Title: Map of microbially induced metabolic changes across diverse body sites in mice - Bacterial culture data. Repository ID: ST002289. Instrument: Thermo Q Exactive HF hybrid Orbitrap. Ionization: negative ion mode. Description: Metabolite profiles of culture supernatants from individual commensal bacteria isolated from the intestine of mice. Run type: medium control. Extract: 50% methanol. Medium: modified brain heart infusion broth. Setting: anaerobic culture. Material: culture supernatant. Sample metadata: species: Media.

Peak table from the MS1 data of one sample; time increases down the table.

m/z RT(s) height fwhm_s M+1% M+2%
317.116 283 4.1e4 5 - -
394.100 283 4.0e4 5 - -
312.996 283 3.9e4 11 - -
210.957 283 2.2e4 10 - -
297.030 283 1.5e4 4 - -
207.050 283 1.3e4 11 - -
127.685 283 1.3e4 9 - -
361.179 283 1.3e4 7 - -
591.061 283 1.2e4 7 - -
151.947 283 1.2e4 12 - -
156.030 283 1.1e4 9 - -
148.952 284 6.7e4 14 - -
293.141 284 6.0e4 5 20 -
472.268 284 4.8e4 7 - -
313.122 284 2.8e4 5 - -
246.087 284 2.8e4 4 - -
269.962 284 2.2e4 10 - -
88.988 284 1.8e4 72 - -
124.987 284 1.8e4 17 - -
364.036 284 1.5e4 11 - -
258.074 284 1.5e4 4 - -
116.006 284 1.4e4 13 - -
213.123 285 9.1e4 11 - -
406.124 285 7.2e4 4 - -
430.082 285 4.7e4 10 - -
375.129 285 2.8e4 4 - -
267.952 285 2.7e4 12 - -
346.972 285 2.6e4 8 - -
442.038 285 2.4e4 9 - -
124.991 285 2.0e4 9 - -
176.997 285 1.3e4 4 - -
289.879 285 1.3e4 19 - -
214.071 285 1.2e4 12 - -
263.088 285 1.0e5 4 - -
651.328 285 5.8e4 4 39 -
61.997 285 3.7e4 8 - -
233.929 285 2.3e4 8 - -
390.868 285 2.2e4 13 - -
188.941 285 2.2e4 8 - -
261.958 285 2.2e4 4 - -
59.996 285 1.4e4 8 - -
373.032 285 1.3e4 5 - -
414.140 285 1.3e4 13 - -
446.056 285 1.3e4 8 - -
277.072 286 1.1e5 12 - -
310.996 286 5.3e4 10 - -
85.999 286 4.3e4 11 - -
187.990 286 4.0e4 12 - -
228.986 286 4.0e4 13 - -
96.960 286 2.6e4 23 - -
396.011 286 2.2e4 10 - -
165.990 286 2.2e4 9 - -
503.212 286 2.0e4 4 - -
217.930 286 1.7e4 10 - -
291.876 286 1.5e4 13 - -
272.957 286 1.5e4 10 - -
180.052 286 1.5e4 3 - -
107.036 286 1.5e4 5 - -
201.967 286 1.4e4 13 - -
361.008 286 1.4e4 9 - -
233.971 286 1.1e4 3 - -
216.035 286 8.3e4 3 - -
374.170 286 7.4e4 5 22 -
135.044 286 6.5e4 5 - -
235.032 286 6.3e4 16 - -
422.170 286 4.9e4 4 - -
197.042 286 4.3e4 5 - -
344.108 286 3.6e4 12 - -
334.998 286 3.0e4 12 - -
305.113 286 3.0e4 5 - -
245.113 286 2.8e4 5 - -
169.025 286 2.8e4 32 - -
290.954 286 2.6e4 15 - -
276.076 286 2.6e4 12 - -
347.046 286 2.4e4 12 - -
248.921 286 2.1e4 21 - -
359.144 286 1.9e4 5 - -
501.200 286 1.9e4 3 - -
170.023 286 1.7e4 4 - -
332.004 286 1.6e4 7 - -
265.147 286 1.4e4 13 - -
372.158 287 6.4e4 4 20 -
190.071 287 6.0e4 5 - -
424.029 287 5.7e4 6 13 -
423.223 287 4.1e4 5 30 -
411.223 287 2.5e4 7 - -
185.948 287 1.9e4 2 - -
297.078 287 1.8e4 16 - -
214.015 287 1.7e4 15 - -
98.949 287 1.6e4 12 - -
219.062 287 1.5e4 6 - -
564.164 287 1.5e4 10 - -
191.972 287 1.4e4 12 - -
231.944 287 1.4e4 3 - -
251.006 287 1.2e4 2 - -
263.935 287 1.2e4 6 - -
256.118 288 5.3e4 11 - -
265.110 288 5.2e4 4 - -
260.113 288 4.4e4 10 - -
61.979 288 3.4e4 4 - -
393.186 288 2.6e4 6 - -
455.249 288 2.0e4 5 - -
378.983 288 1.6e4 8 - -
172.946 288 1.1e4 25 - -
318.736 288 8.6e4 23 - -
306.967 288 6.7e4 16 - -
180.878 288 3.5e4 6 - -
240.048 288 3.2e4 21 - -
309.094 288 2.9e4 10 - -
212.001 288 2.3e4 4 - -
312.975 288 2.2e4 10 - -
177.040 288 2.2e4 12 - -
89.008 288 2.1e4 4 - -
129.936 288 1.7e4 17 - -
231.955 288 1.6e4 19 - -
436.180 288 1.5e4 7 - -
326.170 288 1.4e4 5 - -
186.903 288 1.2e4 18 - -
365.118 288 1.1e4 2 - -
400.159 288 1.1e4 4 - -
278.980 289 1.0e5 11 11 -
273.964 289 9.9e4 17 - -
358.143 289 7.0e4 4 - -
338.171 289 6.8e4 5 17 -
185.056 289 6.6e4 12 - -
162.048 289 5.3e4 12 - -
95.013 289 3.9e4 10 - -
547.166 289 3.0e4 5 - -
308.198 289 2.8e4 4 - -
295.946 289 2.6e4 21 - -
227.053 289 2.0e4 14 - -
518.233 289 1.9e4 4 - -
373.123 289 1.7e4 5 - -
183.969 289 1.3e4 5 - -
97.029 289 1.2e4 9 - -
388.186 289 8.4e4 4 24 -
211.996 289 6.7e4 17 - -
421.181 289 3.4e4 7 - -
270.090 289 3.2e4 17 - -
273.977 289 1.7e4 15 - -
381.084 289 1.2e4 4 - -
83.013 289 1.1e4 10 - -
59.971 289 1.1e4 6 - -
185.949 290 3.4e4 4 - -
310.076 290 3.2e4 6 - -
144.038 290 3.2e4 10 - -
243.134 290 2.6e4 9 - -
165.040 290 2.6e4 7 - -
68.014 290 2.5e4 3 - -
307.998 290 2.0e4 4 - -
237.079 290 1.7e4 8 - -
130.014 291 1.0e5 6 - -
128.008 291 8.8e4 2 - -
85.029 291 8.3e4 11 - -
347.093 291 6.8e4 18 - -
229.959 291 3.4e4 20 - -
102.027 291 3.3e4 12 - -
144.991 291 3.3e4 3 - -
309.042 291 3.1e4 4 - -
308.076 291 1.7e4 2 - -
192.033 291 1.4e4 6 - -
68.995 291 1.1e4 9 - -
114.027 291 4.0e4 11 - -
128.061 291 3.8e4 6 - -
101.980 291 2.0e4 9 - -
225.913 291 1.2e4 13 - -
185.970 291 1.1e4 9 - -
146.965 292 5.0e4 7 - -
101.941 292 1.4e4 13 - -
427.196 292 1.1e4 3 - -
129.975 292 4.4e4 8 - -
185.949 292 4.0e4 3 - -
207.918 292 3.9e4 8 - -
61.997 292 3.8e4 7 - -
278.069 292 2.5e4 6 - -
184.072 292 2.4e4 5 - -
387.139 292 1.9e4 5 - -
163.928 292 1.7e4 9 - -
63.992 292 1.7e4 8 - -
273.108 292 1.6e4 5 - -
313.879 292 1.5e4 12 - -
293.113 292 1.2e4 4 - -
441.197 293 3.7e4 7 20 -
207.050 293 2.8e4 9 - -
264.009 293 1.9e4 17 - -
492.218 293 1.8e4 6 - -
316.084 293 1.3e4 3 - -
162.041 293 1.2e4 4 - -
122.975 293 1.2e4 5 - -
375.150 294 7.1e4 6 16 -
311.882 294 2.1e4 17 - -
332.112 294 2.0e4 4 - -
366.090 294 1.9e4 6 - -
119.946 294 1.3e4 8 - -
195.812 294 1.2e4 14 - -
229.938 294 1.2e4 21 - -
412.080 294 1.2e4 4 - -
135.894 294 1.1e4 14 - -
395.129 295 9.1e4 6 15 -
160.007 295 3.2e4 6 - -
187.071 295 2.6e4 10 - -
197.056 295 2.5e4 5 - -
328.150 295 2.0e4 8 - -
314.991 295 1.7e4 5 - -
300.082 295 1.6e4 5 - -
220.813 295 1.6e4 14 - -
322.064 295 1.6e4 6 - -
246.846 295 1.5e4 12 - -
369.114 296 3.7e4 28 - -
283.053 296 3.5e4 7 - -
362.874 296 2.1e4 133 - -
239.027 296 1.8e4 5 - -
244.849 296 1.4e4 14 - -
97.931 296 1.0e4 25 - -
118.924 296 5.9e4 21 - -
351.103 296 4.1e4 5 - -
285.144 296 2.0e4 12 - -
127.051 296 1.7e4 6 - -
397.207 296 1.4e4 11 - -
305.069 297 1.1e5 4 14 -
404.181 297 4.6e4 4 29 -
115.040 297 2.6e4 11 - -
246.097 297 1.7e4 7 - -
125.046 297 1.6e4 5 - -
340.150 297 1.4e4 5 - -
297.092 297 1.1e4 5 - -
199.804 298 9.3e4 13 - -
249.807 298 4.0e4 13 - -
600.247 298 3.2e4 15 - -
305.916 298 2.5e4 15 - -
159.869 298 2.3e4 12 - -
413.181 298 1.9e4 5 - -
74.024 298 1.6e4 7 - -
117.030 298 1.4e4 6 - -
390.114 298 1.3e4 3 - -
406.142 298 5.6e4 4 19 -
339.896 298 3.7e4 18 - -
330.068 298 2.7e4 6 - -
508.275 298 2.7e4 5 25 -
345.129 298 2.5e4 5 - -
317.134 298 1.7e4 7 - -
343.890 298 1.2e4 16 - -
335.059 299 8.4e4 6 13 -
396.114 299 7.8e4 5 16 -
303.049 299 5.5e4 5 9 35
255.821 299 4.9e4 16 - -
447.135 299 4.9e4 5 16 -
303.919 299 3.9e4 15 - -
341.893 299 3.8e4 18 - -
218.816 299 1.6e4 15 - -
418.096 299 1.4e4 6 - -
331.113 299 1.2e4 5 - -
357.103 299 1.1e4 5 - -
352.088 300 5.4e4 5 - -
535.152 300 1.5e4 4 - -
413.002 300 1.5e4 6 - -
552.178 300 1.5e4 6 - -
440.067 300 1.2e4 5 - -
241.082 300 9.0e4 6 11 -
348.131 300 7.2e4 5 17 33
373.123 300 7.0e4 6 - -
375.150 300 6.9e4 5 13 -
745.354 300 4.7e4 8 37 -
456.179 300 3.7e4 5 18 -
397.171 300 2.5e4 5 - -
268.069 300 2.1e4 5 - -
259.815 300 1.7e4 12 - -
461.181 300 1.4e4 3 - -
209.066 300 1.4e4 43 - -
278.827 300 1.3e4 15 - -
325.030 300 1.1e4 5 - -
351.033 300 1.1e4 5 - -
246.061 301 4.6e4 7 - -
257.818 301 4.5e4 16 - -
319.095 301 4.3e4 4 - -
159.869 301 3.4e4 3 - -
226.082 301 1.5e4 6 - -
275.087 301 1.5e4 6 - -
187.041 301 1.1e4 14 - -
223.071 302 6.6e4 4 - -
132.030 302 6.4e4 23 - -
185.949 302 4.2e4 5 - -
180.066 302 4.1e4 5 - -
181.071 302 2.2e4 11 - -
242.102 302 1.3e4 21 - -
419.155 302 1.2e4 6 - -
175.957 302 1.2e4 19 - -
336.119 303 1.0e5 4 19 -
326.090 303 3.3e4 5 - -
411.223 303 2.0e4 5 - -
353.109 303 1.7e4 5 - -
299.918 303 1.2e4 16 - -
334.116 304 3.7e4 6 - -
361.135 304 2.7e4 6 - -
375.129 304 1.9e4 5 - -
230.012 304 1.6e4 8 - -
383.155 304 1.4e4 6 - -
283.067 305 9.1e4 6 12 -
346.139 305 5.3e4 4 15 -
167.836 305 3.5e4 11 - -
582.312 305 1.9e4 4 - -
170.056 305 1.1e5 6 6 -
187.024 305 8.4e4 9 - -
102.948 305 7.7e4 41 - -
249.807 305 5.3e4 6 - -
185.949 305 3.8e4 9 - -
169.833 305 3.4e4 10 - -
381.084 305 2.2e4 6 - -
230.066 305 2.1e4 8 - -
92.929 305 1.8e4 19 - -
169.834 306 1.4e4 11 - -
115.020 306 1.2e4 13 - -
126.067 306 1.1e4 3 - -
164.835 306 1.1e4 14 - -
184.072 307 9.4e4 6 - -
228.098 307 7.8e4 6 12 -
455.213 307 2.8e4 5 - -
144.943 307 2.2e4 41 - -
171.831 307 1.4e4 11 - -
375.139 307 1.3e4 6 - -
324.155 308 1.7e4 7 - -
360.118 309 3.4e4 4 - -
338.098 309 2.9e4 4 - -
375.027 309 1.4e4 3 - -
377.027 309 1.3e4 3 - -
359.063 309 1.2e4 3 - -
85.029 309 1.1e5 3 - -
343.089 309 9.0e4 4 - -
218.066 309 7.0e4 6 11 -
159.029 309 4.8e4 6 - -
390.165 309 3.9e4 4 - -
445.153 309 3.7e4 4 - -
311.079 309 2.9e4 4 29 -
551.212 309 2.1e4 3 - -
441.233 309 1.8e4 5 - -
220.027 309 1.7e4 8 - -
241.082 310 7.2e4 6 12 -
217.034 310 3.3e4 4 - -
370.079 310 2.8e4 5 - -
186.040 310 2.6e4 5 - -
153.000 310 2.1e4 5 - -
530.236 310 1.7e4 6 - -
104.928 310 1.7e4 24 - -
421.145 310 1.5e4 5 - -
310.101 310 1.3e4 8 - -
594.184 310 1.3e4 6 - -
207.011 310 1.2e4 6 - -
270.090 311 6.3e4 8 - -
176.056 311 4.7e4 5 - -
562.247 311 4.3e4 6 32 -
174.040 311 3.8e4 11 - -
284.098 311 2.7e4 78 - -
271.129 311 1.9e4 4 - -
351.092 311 1.9e4 6 - -
495.257 311 1.7e4 5 - -
294.097 311 1.5e4 6 - -
407.165 311 1.5e4 6 - -
326.985 311 1.5e4 12 - -
380.118 311 1.4e4 6 - -
157.050 311 1.4e4 11 - -
358.160 311 1.3e4 6 - -
557.255 311 1.2e4 4 - -
140.035 311 1.2e4 4 - -
299.062 311 1.1e4 3 - -
290.033 311 4.8e4 4 - -
158.938 311 4.6e4 10 - -
218.959 311 4.1e4 11 - -
113.988 311 3.3e4 31 - -
535.184 311 3.0e4 4 - -
243.134 311 1.9e4 9 - -
99.045 311 1.9e4 6 - -
290.102 311 1.8e4 8 - -
409.207 311 1.4e4 10 - -
126.055 311 1.2e4 6 - -
125.024 312 6.9e4 8 - -
200.055 312 6.4e4 8 - -
95.013 312 6.3e4 8 - -
142.050 312 5.9e4 10 - -
226.799 312 5.5e4 12 - -
260.074 312 3.6e4 4 - -
136.861 312 2.7e4 18 - -
83.014 312 2.3e4 9 - -
309.021 312 1.6e4 12 - -
107.034 312 1.6e4 8 - -
388.117 312 1.4e4 2 - -
167.082 312 1.4e4 2 - -
297.048 312 1.4e4 5 - -
228.054 312 1.1e4 5 - -
353.997 312 1.1e4 3 - -
226.801 313 1.1e5 35 - -
136.862 313 9.6e4 22 - -
309.101 313 8.4e4 8 - -
319.982 313 7.4e4 8 15 -
295.051 313 5.7e4 4 - -
344.090 313 5.2e4 4 - -
322.070 313 4.9e4 4 - -
102.933 313 4.6e4 21 - -
165.040 313 4.4e4 8 - -
293.048 313 4.2e4 12 - -
228.798 313 4.1e4 16 - -
